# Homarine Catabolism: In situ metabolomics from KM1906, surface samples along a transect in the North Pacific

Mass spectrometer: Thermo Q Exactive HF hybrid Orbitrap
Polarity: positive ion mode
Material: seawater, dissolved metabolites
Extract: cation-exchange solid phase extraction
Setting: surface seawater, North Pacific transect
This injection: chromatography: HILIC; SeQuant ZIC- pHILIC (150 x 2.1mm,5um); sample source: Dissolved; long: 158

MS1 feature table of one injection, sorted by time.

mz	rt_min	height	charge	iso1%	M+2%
212.074	7.39	9.2e4	-	-	-
120.087	7.39	8.3e4	-	-	-
136.022	7.39	7.1e4	-	-	-
294.952	7.41	9.1e4	-	-	-
298.091	7.41	8.6e4	-	-	-
143.154	7.41	8.3e4	-	-	-
91.030	7.42	7.3e4	-	-	-
93.041	7.44	5.7e4	-	-	-
354.051	7.45	8.0e4	-	-	-
228.196	7.47	8.6e4	-	-	-
274.274	7.50	6.9e4	-	-	-
191.111	7.51	5.3e4	-	-	-
117.756	7.53	9.3e4	-	-	-
227.276	7.53	9.0e4	-	-	-
250.051	7.53	7.1e4	-	-	-
215.088	7.55	8.0e4	-	-	-
93.022	7.55	7.8e4	-	-	-
141.066	7.56	7.3e4	-	-	-
86.097	7.56	5.7e4	-	-	-
142.080	7.57	6.5e4	-	-	-
91.030	7.59	6.3e4	-	-	-
226.180	7.61	7.4e4	-	-	-
261.121	7.61	5.9e4	-	-	-
258.963	7.61	4.0e4	-	-	-
88.113	7.62	6.2e4	-	-	-
166.098	7.62	6.0e4	-	-	-
424.264	7.62	5.6e4	-	-	-
199.181	7.62	5.5e4	-	-	-
313.996	7.63	5.9e4	-	-	-
273.127	7.63	5.2e4	-	-	-
101.108	7.63	5.1e4	-	-	-
207.018	7.63	4.6e4	-	-	-
191.045	7.65	5.9e4	-	-	-
240.142	7.65	5.7e4	-	-	-
73.085	7.65	3.2e4	-	-	-
312.041	7.66	6.7e4	-	-	-
358.202	7.66	4.5e4	-	-	-
492.324	7.66	4.4e4	-	-	-
226.053	7.66	4.1e4	-	-	-
98.091	7.66	3.6e4	-	-	-
